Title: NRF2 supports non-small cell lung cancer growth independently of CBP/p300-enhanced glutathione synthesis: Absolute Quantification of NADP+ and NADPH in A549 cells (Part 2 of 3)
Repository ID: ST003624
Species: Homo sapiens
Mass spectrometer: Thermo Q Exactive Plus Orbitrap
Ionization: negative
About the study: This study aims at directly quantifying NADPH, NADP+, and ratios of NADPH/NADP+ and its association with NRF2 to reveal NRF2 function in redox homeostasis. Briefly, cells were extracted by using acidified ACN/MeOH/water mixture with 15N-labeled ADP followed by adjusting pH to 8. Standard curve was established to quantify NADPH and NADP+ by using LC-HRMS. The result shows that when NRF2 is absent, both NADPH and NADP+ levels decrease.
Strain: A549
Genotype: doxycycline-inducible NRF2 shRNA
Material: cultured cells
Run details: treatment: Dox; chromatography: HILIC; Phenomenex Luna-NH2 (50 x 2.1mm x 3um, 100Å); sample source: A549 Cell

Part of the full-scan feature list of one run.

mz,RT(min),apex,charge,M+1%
373.011,0.56,2.6e7,1,10
797.042,0.56,1.7e7,1,21
209.005,0.56,1.3e7,1,6
619.020,0.56,1.0e7,1,21
739.001,0.56,9.2e6,-,-
821.004,0.56,6.5e6,-,-
60.017,0.56,6.1e6,-,-
70.340,0.56,4.5e6,-,-
591.025,0.56,2.8e6,1,18
838.044,0.56,2.3e6,2,66
783.026,0.56,2.1e6,-,-
387.027,0.56,3.5e8,1,10
469.030,0.56,2.9e8,1,13
551.033,0.56,1.9e8,1,15
633.036,0.56,9.7e7,1,16
455.014,0.56,2.4e7,-,-
537.017,0.56,1.8e7,1,17
574.994,0.56,1.2e7,-,-
61.228,0.56,1.0e7,-,-
879.045,0.56,6.8e6,1,21
701.024,0.56,6.1e6,1,20
458.100,0.56,5.2e6,1,23
727.021,0.56,4.8e6,1,19
376.097,0.56,4.7e6,1,14
686.018,0.56,4.7e6,-,-
768.022,0.56,4.2e6,1,17
124.002,0.56,3.9e6,-,-
540.104,0.56,3.8e6,1,26
545.016,0.56,3.7e6,-,-
645.017,0.56,3.3e6,1,15
809.024,0.56,3.1e6,2,55
756.040,0.56,3.1e6,2,52
627.019,0.56,2.5e6,-,-
622.107,0.56,2.3e6,1,24
61.227,0.56,2.2e6,-,-
71.014,0.56,2.1e6,-,-
130.088,0.57,1.3e7,-,-
181.072,0.57,1.2e7,1,6
212.091,0.57,1.1e7,1,10
294.094,0.57,4.2e6,1,13
615.996,0.57,3.6e6,-,-
697.999,0.57,2.9e6,-,-
255.233,0.57,1.6e7,1,15
337.236,0.57,4.2e6,1,24
70.340,0.57,4.1e6,-,-
419.240,0.57,2.0e6,1,19
321.081,0.59,2.8e6,1,14
223.032,0.59,2.2e6,-,-
141.023,0.59,7.2e6,-,-
198.075,0.60,2.3e6,-,-
227.202,0.61,2.3e7,1,14
410.988,0.61,6.7e6,-,-
309.205,0.61,6.3e6,1,17
391.208,0.61,2.8e6,-,-
116.072,0.61,2.1e6,-,-
179.056,0.61,7.9e6,-,-
60.017,0.61,6.6e6,-,-
239.077,0.62,1.3e7,1,9
141.012,0.62,7.0e6,-,-
114.056,0.62,4.3e6,1,6
164.072,0.63,4.4e6,1,9
196.059,0.63,3.8e6,-,-
246.075,0.63,3.4e6,1,11
130.051,0.63,3.4e6,-,-
212.054,0.65,3.4e6,1,8
170.044,0.65,5.2e6,1,6
416.053,0.65,2.8e6,1,11
334.050,0.65,2.1e6,1,10
88.041,0.66,3.7e6,-,-
485.004,0.67,1.3e7,1,14
567.007,0.67,8.9e6,1,17
248.973,0.67,6.6e6,-,-
649.010,0.67,5.3e6,1,15
401.266,0.67,2.6e6,1,17
731.013,0.67,2.1e6,1,21
528.366,0.67,2.1e6,1,30
255.108,0.67,2.0e6,1,12
320.997,0.67,2.3e7,1,8
403.000,0.67,1.7e7,1,10
143.021,0.67,6.7e6,-,-
473.075,0.67,4.0e6,1,17
74.025,0.67,2.3e6,-,-
555.078,0.67,2.3e6,1,24
470.988,0.67,2.1e6,1,12
156.028,0.68,3.0e6,-,-
309.068,0.68,8.3e6,1,9
391.072,0.68,5.3e6,1,12
145.062,0.69,3.6e7,1,5
227.065,0.69,2.5e7,1,7
238.994,0.69,1.0e7,1,7
173.105,0.69,3.3e6,1,8
74.025,0.69,2.4e6,-,-
388.985,0.69,2.2e6,-,-
156.991,0.69,3.0e7,1,5
306.982,0.69,2.7e6,-,-
288.014,0.70,2.3e6,1,9
217.003,0.70,3.7e7,-,-
127.002,0.70,3.4e7,-,-
206.011,0.70,9.2e6,-,-
200.054,0.70,2.3e6,1,9
357.240,0.71,3.0e6,1,20
61.018,0.71,2.7e6,-,-
175.043,0.72,1.0e7,-,-
511.329,0.72,2.1e6,1,26
213.050,0.74,5.3e6,1,5
79.958,0.74,2.6e6,-,-
124.008,0.76,4.4e7,-,-
175.043,0.76,1.3e7,1,6
131.047,0.76,4.5e6,-,-
61.018,0.76,3.0e6,-,-
271.086,0.76,2.1e6,-,-
126.004,0.76,2.0e6,-,-
154.063,0.77,5.7e6,1,7
87.009,0.78,2.2e6,1,6
141.012,0.79,3.5e6,-,-
156.057,0.82,5.1e6,-,-
154.948,0.84,2.3e6,-,-
60.017,0.87,4.3e6,1,3
65.015,0.90,2.0e6,-,-
156.057,0.90,6.0e6,-,-
158.989,0.90,2.1e6,-,-
65.015,0.91,3.0e6,-,-
61.018,0.92,2.4e6,-,-
61.989,0.94,5.8e6,-,-
141.012,0.94,2.5e6,-,-
141.012,0.94,2.2e6,-,-
142.020,0.94,1.3e7,-,-
127.002,0.96,1.5e7,-,-
156.057,0.96,6.9e6,-,-
218.007,0.96,2.3e6,-,-
158.989,0.96,2.2e6,-,-
61.989,0.96,6.5e6,-,-
89.025,0.96,4.6e6,-,-
156.057,0.98,6.8e6,-,-
195.033,0.98,6.8e6,1,6
87.009,0.98,2.1e6,-,-
89.025,0.99,9.2e6,-,-
174.993,1.00,2.8e6,-,-
61.018,1.00,2.6e6,-,-
158.989,1.00,2.1e6,-,-
154.948,1.00,6.5e6,-,-
172.958,1.00,4.4e6,-,-
143.021,1.00,2.2e6,-,-
87.009,1.00,2.2e6,-,-
61.018,1.01,3.0e6,-,-
89.025,1.01,2.6e7,-,-
214.135,1.01,4.1e6,-,-
186.114,1.02,1.3e7,1,11
172.088,1.02,6.6e7,1,11
200.120,1.05,6.3e6,-,-
60.017,1.05,3.3e6,-,-
116.973,1.05,2.6e6,-,-
89.025,1.06,4.7e7,-,-
171.028,1.07,3.8e6,1,5
61.018,1.07,2.4e6,-,-
65.015,1.07,3.0e6,1,4
89.025,1.08,5.3e7,1,4
116.973,1.08,4.5e6,-,-
127.002,1.09,1.9e7,-,-
156.057,1.09,7.3e6,-,-
154.948,1.09,2.5e6,-,-
89.025,1.09,5.0e7,-,-
92.928,1.09,6.1e6,-,-
61.989,1.10,5.4e6,-,-
116.973,1.10,4.7e6,1,2
94.925,1.11,8.7e6,-,-
61.989,1.12,5.1e6,-,-
248.973,1.12,3.4e6,1,3
192.959,1.12,2.1e6,1,6
187.042,1.13,7.2e6,1,6
202.988,1.13,5.5e6,1,6
128.036,1.13,2.0e7,1,6
146.046,1.13,1.0e7,1,5
92.928,1.14,2.7e7,-,-
94.925,1.14,2.0e7,-,-
232.925,1.15,4.3e6,-,-
208.935,1.16,1.5e7,-,-
210.932,1.16,6.7e6,-,-
286.912,1.16,2.1e6,-,-
152.884,1.16,2.0e6,-,-
92.928,1.18,4.1e7,-,-
108.902,1.19,7.7e6,-,-
96.922,1.19,5.2e6,-,-
146.867,1.19,4.8e6,-,-
92.928,1.20,4.2e7,-,-
110.899,1.20,5.8e6,-,-
108.902,1.20,7.4e6,-,-
92.928,1.21,4.1e7,-,-
94.925,1.22,2.9e7,-,-
96.922,1.22,4.9e6,-,-
108.902,1.25,7.0e6,-,-
146.867,1.26,4.9e6,-,-
144.870,1.31,5.3e6,-,-
146.867,1.31,5.2e6,-,-
92.928,1.35,3.0e7,-,-
154.948,1.36,2.3e6,-,-
208.935,1.36,1.3e7,-,-
210.932,1.36,6.0e6,-,-
232.925,1.36,3.4e6,-,-
195.051,1.37,5.6e6,1,6
198.955,1.37,2.6e6,-,-
165.041,1.37,2.6e6,1,5
252.942,1.37,2.5e6,-,-
135.030,1.38,1.2e7,1,4
258.921,1.38,9.4e6,-,-
330.919,1.38,5.6e6,1,24
130.890,1.38,3.2e6,1,11
128.893,1.38,2.8e6,1,11
257.925,1.38,2.3e6,-,-
208.065,1.38,2.0e6,1,12
149.046,1.38,2.6e6,1,5
116.973,1.39,2.5e6,-,-
65.015,1.39,2.3e6,-,-
127.002,1.40,1.5e7,1,3
192.959,1.40,2.7e6,1,5
214.135,1.41,2.9e6,1,13
141.017,1.42,5.8e7,1,5
200.120,1.42,3.7e6,1,12
156.991,1.42,6.5e6,1,4
65.015,1.43,2.5e6,1,3
181.010,1.46,3.3e6,-,-
146.046,1.47,2.5e6,-,-
127.002,1.51,3.4e6,-,-
146.046,1.52,1.8e7,-,-
132.031,1.52,1.1e7,-,-
154.948,1.52,3.8e6,-,-
65.015,1.54,2.1e6,-,-
132.031,1.55,1.4e7,1,5
61.018,1.55,2.4e6,-,-
146.046,1.56,5.3e7,1,6
168.028,1.56,3.8e6,-,-
82.954,1.56,2.1e6,-,-
154.948,1.57,4.3e6,-,-
102.056,1.57,2.9e6,-,-
60.017,1.57,2.6e6,-,-
154.948,1.58,5.0e6,-,-
156.057,1.58,3.7e6,-,-
102.056,1.58,2.8e6,1,5
244.014,1.58,2.7e6,-,-
128.036,1.58,2.3e6,-,-
141.017,1.60,2.9e7,-,-
82.954,1.60,2.2e6,-,-
82.954,1.63,2.5e6,-,-
154.948,1.63,5.3e6,-,-
156.057,1.63,3.8e6,-,-
65.015,1.63,2.5e6,-,-
141.017,1.64,3.5e7,-,-
168.028,1.66,2.4e6,-,-
147.050,1.67,2.3e6,-,-
102.056,1.67,2.2e6,-,-
61.989,1.68,3.1e6,-,-
141.017,1.68,4.6e7,1,0
154.948,1.68,5.9e6,-,-
127.002,1.68,5.1e6,-,-
156.057,1.68,4.2e6,-,-
60.017,1.69,2.6e6,-,-
168.028,1.70,2.2e6,-,-
102.056,1.70,2.1e6,-,-
154.948,1.71,6.4e6,1,0
141.017,1.72,5.7e7,-,-
127.002,1.72,6.5e6,-,-
141.017,1.77,6.7e7,-,-
127.002,1.77,7.6e6,-,-
154.948,1.77,6.9e6,-,-
156.057,1.77,4.7e6,-,-
61.989,1.78,3.9e6,-,-
223.020,1.78,3.2e6,1,7
60.017,1.78,3.0e6,-,-
82.954,1.79,3.3e6,-,-
142.021,1.79,2.8e6,-,-
60.017,1.79,2.8e6,-,-
154.948,1.80,6.5e6,-,-
156.057,1.81,4.4e6,-,-
61.989,1.81,4.3e6,-,-
142.021,1.81,3.1e6,-,-
141.017,1.82,6.8e7,1,4
61.018,1.82,2.8e6,-,-
154.948,1.85,6.6e6,-,-
202.988,1.86,1.3e7,1,5
60.017,1.86,3.0e6,-,-
61.018,1.86,2.5e6,-,-
174.993,1.87,8.1e6,-,-
60.017,1.87,2.8e6,-,-
61.989,1.89,4.2e6,-,-
299.006,1.90,7.0e6,1,9
217.003,1.90,1.0e8,1,7
141.017,1.90,6.3e7,-,-
127.002,1.90,6.2e6,-,-
374.993,1.90,4.6e6,-,-
220.996,1.90,2.3e6,1,7
61.018,1.92,2.3e6,-,-
141.017,1.93,6.2e7,-,-
154.948,1.93,7.2e6,-,-
82.954,1.95,3.2e6,-,-
61.989,1.95,3.9e6,-,-
154.948,1.97,8.2e6,-,-
61.989,1.98,4.1e6,-,-
60.017,1.98,3.1e6,1,3
60.017,2.01,3.0e6,-,-
61.989,2.04,4.3e6,-,-
141.017,2.05,5.8e7,-,-
82.954,2.05,3.3e6,-,-
201.026,2.06,3.2e6,-,-
78.959,2.11,2.7e6,-,-
242.080,2.12,1.5e7,1,7
168.044,2.12,4.2e6,1,4
228.065,2.12,2.6e6,1,6
175.043,2.12,2.5e6,-,-
61.989,2.13,3.6e6,-,-
61.989,2.14,3.8e6,-,-
61.989,2.15,3.6e6,-,-
175.043,2.15,2.1e6,-,-
127.002,2.16,4.9e6,-,-
82.954,2.17,3.0e6,-,-
60.017,2.17,2.4e6,-,-
306.077,2.17,1.5e7,1,10
154.948,2.17,1.0e7,1,0
61.989,2.17,4.0e6,-,-
61.989,2.18,3.6e6,-,-
60.017,2.18,2.9e6,-,-
61.018,2.19,2.8e6,-,-
154.948,2.19,9.7e6,-,-
141.017,2.20,5.1e7,-,-
127.002,2.20,4.7e6,-,-
61.989,2.21,4.1e6,-,-
82.954,2.21,3.1e6,-,-
156.057,2.23,2.9e6,-,-
61.989,2.23,3.5e6,-,-
141.017,2.24,5.0e7,-,-
154.948,2.25,1.2e7,-,-
127.002,2.26,4.5e6,-,-
60.017,2.26,2.9e6,-,-
141.017,2.27,5.2e7,-,-
61.989,2.27,3.7e6,-,-
61.989,2.28,4.2e6,-,-
82.954,2.28,3.2e6,-,-
154.948,2.29,1.1e7,-,-
60.017,2.29,2.6e6,-,-
61.989,2.30,3.7e6,-,-
142.021,2.30,2.4e6,-,-
82.954,2.31,2.8e6,-,-
60.017,2.33,2.6e6,-,-
61.018,2.33,2.5e6,-,-
127.002,2.36,4.1e6,-,-
60.017,2.36,2.7e6,-,-
154.948,2.37,1.3e7,-,-
61.989,2.37,3.7e6,-,-
127.002,2.38,4.4e6,-,-
82.954,2.38,2.5e6,-,-
82.954,2.39,2.5e6,-,-
61.018,2.39,2.5e6,-,-
61.018,2.41,2.6e6,-,-
61.989,2.45,3.7e6,-,-
60.017,2.45,2.8e6,-,-
82.954,2.45,2.3e6,-,-
61.018,2.45,2.3e6,-,-
60.017,2.47,2.5e6,1,3
154.948,2.48,1.3e7,1,0
82.954,2.48,2.4e6,-,-
141.017,2.48,4.9e7,-,-
60.017,2.51,2.7e6,-,-
60.017,2.52,2.6e6,-,-
141.017,2.53,4.6e7,-,-
156.057,2.54,2.1e6,-,-
61.989,2.55,3.4e6,-,-
154.948,2.56,1.4e7,-,-
127.002,2.56,3.5e6,-,-
61.018,2.56,2.5e6,-,-
60.017,2.56,2.5e6,1,2
141.017,2.58,4.6e7,1,4
127.002,2.58,3.8e6,-,-
61.018,2.59,2.4e6,-,-
154.948,2.60,1.5e7,-,-
127.002,2.62,3.6e6,-,-
154.948,2.64,1.5e7,1,0
61.018,2.65,2.4e6,-,-
154.948,2.66,1.4e7,1,0
82.954,2.68,2.0e6,-,-
141.017,2.68,4.6e7,-,-
127.002,2.68,3.7e6,-,-
61.018,2.70,2.5e6,-,-
60.017,2.72,2.5e6,-,-
61.989,2.74,3.1e6,-,-
61.018,2.74,2.3e6,-,-
154.948,2.74,1.5e7,-,-
61.018,2.76,2.3e6,-,-
60.017,2.77,2.2e6,-,-
127.002,2.80,3.4e6,-,-
61.018,2.80,2.4e6,-,-
154.948,2.81,1.5e7,-,-
61.989,2.81,3.0e6,-,-
60.017,2.81,2.5e6,1,3
61.018,2.81,2.4e6,-,-
61.989,2.82,2.9e6,-,-
60.017,2.84,2.5e6,-,-
154.948,2.85,1.6e7,-,-
141.017,2.86,4.4e7,1,5
61.018,2.87,2.4e6,-,-
61.989,2.89,2.7e6,-,-
60.017,2.90,2.2e6,-,-
